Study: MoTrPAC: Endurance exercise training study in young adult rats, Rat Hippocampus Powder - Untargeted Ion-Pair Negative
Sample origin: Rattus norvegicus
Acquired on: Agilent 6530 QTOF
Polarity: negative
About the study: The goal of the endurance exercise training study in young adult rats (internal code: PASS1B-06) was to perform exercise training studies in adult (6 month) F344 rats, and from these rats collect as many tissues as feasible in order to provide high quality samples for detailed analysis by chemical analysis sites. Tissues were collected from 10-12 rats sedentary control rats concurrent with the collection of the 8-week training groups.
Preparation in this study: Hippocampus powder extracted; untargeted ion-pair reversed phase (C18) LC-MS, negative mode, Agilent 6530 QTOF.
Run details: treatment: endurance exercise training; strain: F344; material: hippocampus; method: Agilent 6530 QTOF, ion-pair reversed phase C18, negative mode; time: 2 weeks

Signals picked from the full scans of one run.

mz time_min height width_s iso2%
1044.043 14.29 1.6e3 17 -
1039.008 14.29 1.5e3 22 -
1018.045 14.29 1.5e3 16 -
1025.021 14.29 1.4e3 13 -
1000.045 14.29 1.4e3 11 -
1026.054 14.29 1.3e3 9 -
546.258 14.29 1.3e3 13 -
952.018 14.29 1.2e3 22 -
961.008 14.29 1.1e3 4 -
917.018 14.29 1.0e3 13 -
1189.034 14.31 2.1e3 22 -
1133.026 14.31 2.0e3 25 98
472.252 14.31 2.0e3 20 -
1056.031 14.31 1.9e3 18 -
1071.030 14.31 1.8e3 37 -
1091.020 14.31 1.7e3 11 -
1088.033 14.31 1.7e3 8 -
1148.047 14.31 1.7e3 17 -
1096.038 14.31 1.7e3 14 107
1052.023 14.31 1.7e3 28 -
1003.010 14.31 1.7e3 18 -
1180.030 14.31 1.6e3 15 -
994.028 14.31 1.6e3 13 -
1120.043 14.31 1.6e3 12 -
996.019 14.31 1.5e3 41 -
434.280 14.31 1.5e3 9 -
1014.030 14.31 1.4e3 7 -
1043.011 14.31 1.4e3 22 -
964.014 14.31 1.4e3 27 -
956.033 14.31 1.3e3 10 -
960.026 14.31 1.2e3 10 -
497.303 14.31 1.2e3 12 -
942.017 14.31 1.1e3 12 -
913.020 14.31 1.1e3 17 -
922.032 14.31 1.0e3 4 -
572.302 14.32 3.1e3 12 -
1177.039 14.32 2.1e3 23 -
1156.043 14.32 2.0e3 21 -
1104.043 14.32 2.0e3 9 -
1153.038 14.32 2.0e3 20 -
1072.040 14.32 1.9e3 11 -
1068.047 14.32 1.9e3 14 -
1142.055 14.32 1.8e3 18 -
1136.047 14.32 1.8e3 15 -
1088.052 14.32 1.8e3 17 -
1124.040 14.32 1.7e3 19 -
1099.033 14.32 1.7e3 29 99
1118.042 14.32 1.7e3 9 -
1082.037 14.32 1.7e3 22 100
1159.022 14.32 1.6e3 24 -
1049.024 14.32 1.3e3 16 -
1114.059 14.32 1.3e3 14 -
972.038 14.32 1.3e3 14 -
390.308 14.32 1.2e3 16 -
938.040 14.32 1.1e3 7 -
937.004 14.32 1.1e3 19 -
973.017 14.32 1.1e3 11 -
963.017 14.32 1.0e3 24 -
1036.013 14.34 2.6e3 10 -
1080.044 14.34 2.0e3 17 -
1108.052 14.34 1.8e3 18 -
1112.050 14.34 1.7e3 21 -
1174.049 14.34 1.7e3 13 -
1008.047 14.34 1.6e3 22 -
1010.026 14.34 1.6e3 8 -
1058.047 14.34 1.5e3 5 -
919.007 14.34 1.1e3 13 -
930.043 14.34 1.0e3 24 -
1085.042 14.36 2.1e3 25 -
1066.025 14.36 2.0e3 29 -
1118.027 14.36 1.9e3 23 -
1193.035 14.36 1.9e3 28 -
1184.035 14.36 1.9e3 29 -
1076.038 14.36 1.8e3 12 -
1132.056 14.36 1.8e3 32 -
1016.031 14.36 1.8e3 19 -
1092.029 14.36 1.8e3 29 -
1166.039 14.36 1.8e3 12 -
1012.044 14.36 1.5e3 12 -
1022.031 14.36 1.5e3 13 -
928.017 14.36 1.2e3 28 -
971.014 14.36 1.2e3 24 -
914.008 14.36 1.2e3 19 -
991.009 14.36 1.1e3 11 -
987.000 14.36 1.1e3 8 -
904.013 14.36 1.0e3 15 -
938.016 14.37 1.1e3 20 -
1126.025 14.39 1.9e3 17 -
1109.005 14.39 1.9e3 12 -
1173.008 14.39 1.7e3 10 -
1074.027 14.39 1.7e3 19 -
1100.025 14.39 1.7e3 23 -
1177.004 14.39 1.6e3 6 -
1171.008 14.39 1.6e3 5 -
1018.020 14.39 1.5e3 26 -
1033.004 14.39 1.3e3 9 -
543.304 14.39 1.2e3 15 -
1190.049 14.41 2.2e3 42 -
379.153 14.41 2.1e3 13 -
1142.031 14.41 1.8e3 25 -
1094.039 14.41 1.8e3 41 -
998.029 14.41 1.7e3 22 -
969.021 14.41 1.3e3 25 -
1158.028 14.42 1.9e3 13 -
1134.018 14.42 1.8e3 10 -
1026.007 14.42 1.7e3 8 -
1062.994 14.42 1.6e3 8 -
1087.004 14.42 1.4e3 12 -
512.291 14.42 1.2e3 10 -
1068.995 14.42 1.2e3 11 -
1017.008 14.42 1.1e3 8 -
891.982 14.44 3.4e3 9 -
1002.021 14.44 1.9e3 25 -
1072.017 14.44 1.9e3 20 -
299.146 14.44 1.9e3 8 -
1131.025 14.44 1.8e3 16 -
1028.032 14.44 1.7e3 35 -
1106.028 14.44 1.6e3 35 -
1060.016 14.44 1.6e3 16 -
1020.025 14.44 1.6e3 12 -
1115.017 14.44 1.5e3 18 -
1075.013 14.44 1.5e3 21 -
1097.019 14.44 1.5e3 13 -
957.189 14.44 1.3e3 6 -
1165.025 14.44 1.2e3 24 -
974.013 14.44 1.2e3 30 -
930.012 14.44 1.2e3 8 -
1006.026 14.44 1.2e3 12 -
932.008 14.44 1.0e3 23 -
467.099 14.46 4.6e3 10 -
807.003 14.46 3.8e3 5 -
976.958 14.46 3.3e3 9 -
1061.934 14.46 2.8e3 4 -
401.892 14.46 2.4e3 11 -
1195.025 14.46 2.2e3 7 -
787.234 14.46 1.8e3 6 -
1148.035 14.46 1.8e3 5 -
872.212 14.46 1.8e3 4 -
1036.030 14.46 1.8e3 11 -
857.995 14.46 1.7e3 6 -
1192.047 14.46 1.6e3 14 -
1198.038 14.46 1.6e3 23 -
1070.029 14.46 1.6e3 5 -
939.995 14.46 1.6e3 14 -
1008.022 14.46 1.5e3 27 103
1129.014 14.46 1.4e3 14 -
1044.014 14.46 1.4e3 13 -
485.270 14.46 1.4e3 27 -
132.921 14.46 1.4e3 7 -
648.326 14.46 1.3e3 5 -
585.330 14.46 1.3e3 4 -
1085.017 14.46 1.3e3 14 -
551.310 14.46 1.1e3 4 -
999.011 14.46 1.0e3 14 -
619.281 14.46 1.0e3 4 -
503.372 14.47 3.7e3 6 -
572.303 14.47 3.7e3 14 -
801.971 14.47 2.0e3 5 -
1124.030 14.47 2.0e3 19 -
468.279 14.47 1.9e3 20 -
1064.007 14.47 1.9e3 8 -
1054.029 14.47 1.8e3 17 -
1080.031 14.47 1.8e3 16 -
1138.028 14.47 1.7e3 18 -
990.018 14.47 1.6e3 12 -
1154.045 14.47 1.6e3 10 -
1153.013 14.47 1.6e3 15 -
231.940 14.47 1.5e3 16 -
970.016 14.47 1.3e3 34 -
960.008 14.47 1.3e3 5 -
893.991 14.47 1.2e3 11 -
407.259 14.47 1.1e3 7 -
946.004 14.47 1.1e3 12 -
741.797 14.49 3.0e3 12 -
1170.035 14.49 2.3e3 29 -
1162.045 14.49 1.9e3 32 -
486.870 14.49 1.9e3 8 -
1140.031 14.49 1.9e3 19 -
1050.024 14.49 1.8e3 10 -
1098.017 14.49 1.8e3 20 -
1086.031 14.49 1.7e3 13 -
1004.024 14.49 1.7e3 13 -
1015.016 14.49 1.6e3 13 -
1104.031 14.49 1.6e3 15 -
472.332 14.49 1.5e3 7 -
979.002 14.49 1.4e3 22 -
1150.027 14.49 1.4e3 7 -
1042.021 14.49 1.4e3 22 -
1044.028 14.49 1.4e3 18 -
1161.031 14.49 1.3e3 13 -
1058.022 14.49 1.3e3 20 -
316.917 14.49 1.3e3 13 -
1011.010 14.49 1.0e3 10 -
996.723 14.51 4.0e3 14 -
484.269 14.51 3.9e3 17 -
1166.675 14.51 3.6e3 13 -
656.821 14.51 3.0e3 12 -
1166.016 14.51 2.2e3 11 -
872.011 14.51 2.0e3 6 -
489.357 14.51 1.9e3 8 -
1122.019 14.51 1.9e3 11 -
1130.030 14.51 1.9e3 21 -
1146.030 14.51 1.7e3 15 -
1111.013 14.51 1.6e3 10 -
1147.018 14.51 1.5e3 17 -
873.002 14.51 1.5e3 9 -
968.010 14.51 1.4e3 26 -
390.304 14.51 1.4e3 14 -
1068.022 14.51 1.3e3 20 -
1012.013 14.51 1.3e3 21 -
976.019 14.51 1.3e3 25 -
1055.016 14.51 1.1e3 15 -
910.992 14.51 1.0e3 8 -
1095.010 14.51 1.0e3 11 -
826.773 14.52 3.6e3 12 -
1152.044 14.52 2.0e3 35 -
1034.008 14.52 1.8e3 23 -
1183.037 14.52 1.7e3 7 -
1196.030 14.52 1.6e3 23 -
1144.030 14.52 1.6e3 19 -
1000.023 14.52 1.4e3 15 -
1177.022 14.52 1.4e3 17 -
112.984 14.52 1.2e3 20 -
972.019 14.52 1.2e3 13 -
946.017 14.52 1.1e3 15 -
141.015 14.52 1.0e3 22 -
911.749 14.54 3.8e3 10 -
1038.011 14.54 2.4e3 14 -
1180.040 14.54 2.0e3 8 -
388.240 14.54 1.8e3 6 -
1154.028 14.54 1.7e3 19 -
1110.027 14.54 1.7e3 19 -
1120.029 14.54 1.7e3 16 -
1014.018 14.54 1.7e3 19 -
709.268 14.54 1.6e3 5 -
868.048 14.54 1.5e3 12 -
1192.026 14.54 1.4e3 24 -
1026.020 14.54 1.4e3 22 -
1143.015 14.54 1.1e3 8 -
1093.024 14.54 1.0e3 17 -
205.157 14.54 1.0e3 5 -
1081.705 14.56 4.2e3 8 -
886.030 14.56 2.4e3 5 -
573.304 14.56 2.2e3 24 -
571.846 14.56 2.2e3 13 -
1164.028 14.56 1.9e3 21 -
1032.020 14.56 1.5e3 18 -
1006.013 14.56 1.4e3 13 -
1105.038 14.56 1.2e3 10 -
574.301 14.56 1.1e3 8 -
1000.012 14.56 9.8e2 20 -
309.169 14.57 3.4e3 5 -
663.304 14.57 3.0e3 6 -
1056.019 14.57 1.9e3 14 -
1054.020 14.57 1.7e3 14 -
545.274 14.57 1.5e3 7 -
1064.023 14.57 1.4e3 25 -
540.281 14.57 1.3e3 5 -
558.287 14.57 1.2e3 23 -
1160.940 14.59 2.6e3 13 -
1072.038 14.59 1.3e3 8 -
1075.971 14.61 3.5e3 10 -
586.323 14.61 1.9e3 19 -
1046.023 14.61 1.6e3 27 -
1156.031 14.61 1.5e3 20 -
1030.017 14.61 1.4e3 24 -
822.027 14.61 1.3e3 12 -
551.317 14.61 1.3e3 21 -
546.273 14.61 1.3e3 15 -
571.286 14.61 1.2e3 4 -
952.008 14.61 1.1e3 12 -
906.003 14.62 4.6e3 12 -
815.274 14.62 4.5e3 9 -
730.296 14.62 4.1e3 9 -
990.984 14.62 3.8e3 13 -
518.265 14.62 2.6e3 7 -
1070.203 14.62 2.6e3 8 -
985.226 14.62 2.5e3 9 -
767.442 14.62 2.4e3 7 -
652.076 14.62 2.1e3 10 -
810.585 14.62 1.9e3 19 -
688.219 14.62 1.9e3 5 -
1062.015 14.62 1.8e3 12 -
1124.016 14.62 1.7e3 12 -
1084.017 14.62 1.6e3 8 -
901.251 14.62 1.6e3 7 -
937.395 14.62 1.5e3 6 -
984.995 14.62 1.5e3 20 -
965.999 14.62 1.5e3 19 -
1162.020 14.62 1.4e3 8 -
1022.375 14.62 1.2e3 5 -
1153.030 14.62 1.1e3 10 -
397.146 14.64 4.3e3 10 -
227.200 14.64 3.4e3 7 -
478.145 14.64 1.8e3 9 -
754.516 14.64 1.8e3 7 -
900.043 14.64 1.7e3 6 -
1155.180 14.64 1.7e3 9 -
505.341 14.64 1.6e3 8 -
632.273 14.64 1.4e3 22 -
323.165 14.64 1.2e3 8 -
565.327 14.64 1.2e3 8 -
773.196 14.64 1.1e3 8 -
979.476 14.64 9.9e2 6 -
745.464 14.66 4.7e3 5 -
389.304 14.66 4.3e3 30 -
1040.033 14.66 3.2e3 18 -
824.550 14.66 2.2e3 7 -
1024.011 14.66 1.4e3 21 -
1090.035 14.66 1.4e3 10 -
231.943 14.66 1.3e3 11 -
469.023 14.66 1.2e3 20 -
642.150 14.66 1.0e3 8 -
394.171 14.67 1.9e3 8 -
554.448 14.67 1.8e3 7 -
374.161 14.67 1.8e3 8 -
816.278 14.67 1.5e3 8 -
491.317 14.67 1.5e3 27 -
512.311 14.67 1.2e3 11 -
607.370 14.67 1.0e3 11 -
623.339 14.69 4.8e3 9 -
900.249 14.69 4.3e3 8 -
567.099 14.69 2.4e3 10 -
902.418 14.69 2.0e3 7 -
475.172 14.69 1.9e3 10 -
880.438 14.69 1.4e3 9 -
1150.029 14.69 1.1e3 16 -
806.615 14.69 1.0e3 12 -
399.321 14.69 1.0e3 19 -
924.405 14.69 1.0e3 8 -
1167.018 14.69 1.0e3 6 -
734.405 14.71 3.7e3 5 -
397.223 14.71 1.8e3 7 -
1076.013 14.71 1.7e3 8 -
563.123 14.71 1.3e3 9 -
1116.009 14.71 1.2e3 13 -
633.278 14.71 1.0e3 18 -
1050.010 14.71 9.8e2 15 -
953.438 14.72 4.8e3 9 28
1038.414 14.72 3.5e3 8 24
728.264 14.72 2.9e3 8 -
1123.393 14.72 2.5e3 9 -
727.638 14.72 1.4e3 16 -
566.236 14.72 1.2e3 4 -
560.147 14.72 1.1e3 8 -
869.563 14.72 1.0e3 11 -
931.457 14.74 4.4e3 5 -
441.249 14.74 1.8e3 5 -
573.316 14.74 1.8e3 9 -
526.313 14.74 1.7e3 7 -
529.291 14.74 1.4e3 7 -
813.238 14.74 1.3e3 5 -
1134.020 14.74 1.2e3 15 -
597.301 14.74 1.1e3 8 -
1129.147 14.76 3.7e3 6 -
783.290 14.76 3.6e3 6 -
955.976 14.76 2.7e3 27 -
1033.992 14.76 2.4e3 16 -
871.240 14.76 2.4e3 6 -
865.292 14.76 2.3e3 5 -
868.267 14.76 2.0e3 7 -
485.277 14.76 1.9e3 5 -
667.620 14.76 1.8e3 16 -
143.990 14.76 1.1e3 21 -
1176.021 14.76 1.1e3 13 -
996.010 14.76 9.8e2 8 -
1128.022 14.76 9.8e2 9 -
845.178 14.77 3.3e3 9 -
672.248 14.77 2.1e3 7 -
497.314 14.77 2.0e3 8 -
727.583 14.77 1.6e3 30 -
823.608 14.77 1.5e3 22 -
1084.027 14.77 1.5e3 11 -
390.309 14.77 1.4e3 25 -
522.301 14.79 4.3e3 8 -
930.155 14.79 3.2e3 6 -
489.362 14.79 2.2e3 18 -
1015.133 14.79 2.2e3 7 -
1137.532 14.79 2.1e3 5 -
967.456 14.79 2.1e3 6 -
493.333 14.79 1.8e3 19 -
945.473 14.79 1.8e3 7 -
894.456 14.79 1.6e3 5 -
1052.433 14.79 1.5e3 8 -
1100.106 14.79 1.4e3 5 -
528.472 14.79 1.0e3 10 -
809.592 14.81 4.6e3 26 -
253.216 14.81 2.3e3 9 -
654.297 14.81 2.2e3 7 -
632.280 14.81 2.1e3 13 -
637.272 14.81 2.0e3 8 -
916.438 14.81 2.0e3 5 -
725.225 14.81 1.9e3 6 -
714.236 14.81 1.5e3 8 -
701.226 14.81 1.3e3 6 -
541.311 14.81 1.3e3 7 -
728.642 14.81 1.3e3 17 -
494.292 14.84 3.1e3 24 -
570.325 14.84 2.8e3 20 -
616.249 14.84 2.2e3 10 -
